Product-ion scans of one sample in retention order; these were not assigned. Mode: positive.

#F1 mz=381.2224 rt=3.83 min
dominant, over 50%: 379.220 381.221. major, 20 to 50%: 125.095 145.031 219.140 229.070 265.116 318.156 363.211 379.159.

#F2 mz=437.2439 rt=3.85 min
dominant, over 50%: 437.250. major, 20 to 50%: 123.039 192.120 243.021 257.057 289.165 356.189 375.191 399.260 435.144.

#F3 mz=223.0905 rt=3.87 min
dominant, over 50%: 117.030 166.100 221.118 223.089. major, 20 to 50%: 95.048 111.077 165.083 179.008 205.183 207.136.

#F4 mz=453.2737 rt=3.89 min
dominant, over 50%: 451.260. major, 20 to 50%: 109.060 231.147 239.122 259.123 316.971 338.117 343.098 394.135 435.249.

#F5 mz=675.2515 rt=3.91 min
dominant, over 50%: 151.039 181.048 313.091. major, 20 to 50%: 93.112 266.031 303.833 325.095 351.216 388.755 659.380.

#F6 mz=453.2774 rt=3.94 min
dominant, over 50%: 451.252 453.282. major, 20 to 50%: 371.105. minor, 5 to 20%: 207.143 268.269 279.101 313.201 393.179 429.298 446.145.

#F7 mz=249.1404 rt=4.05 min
dominant, over 50%: 115.058 163.077 178.081 184.139 210.079 217.095 229.065 231.145 233.098 247.138.

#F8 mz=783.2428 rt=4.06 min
dominant, over 50%: 365.135. major, 20 to 50%: 165.122 361.208 366.143 393.243 633.208 652.469 697.281 702.700 783.249.

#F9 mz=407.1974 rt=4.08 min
dominant, over 50%: 167.105 169.128 175.108 179.150 204.061 252.138 285.186 290.098 363.124 405.197.

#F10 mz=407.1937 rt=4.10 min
dominant, over 50%: 391.246 405.191. major, 20 to 50%: 156.160 197.133 243.137 251.127 264.087 339.256 384.666 391.205.

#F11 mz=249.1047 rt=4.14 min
dominant, over 50%: 125.097 146.067 158.998 177.049 204.970 219.049 232.120 233.155 236.122 247.066.

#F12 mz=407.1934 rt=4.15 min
dominant, over 50%: 213.125 245.149 251.112 253.775 309.168 309.221 338.128 346.017 368.706 405.289.

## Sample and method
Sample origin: Homo sapiens
Mass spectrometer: maXis
Clinical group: healthy
Method: electrospray ionization (positive), C18 reverse phase, maXis Impact
Extract: ethanol-water (1:1)
Material: skin swab
Study: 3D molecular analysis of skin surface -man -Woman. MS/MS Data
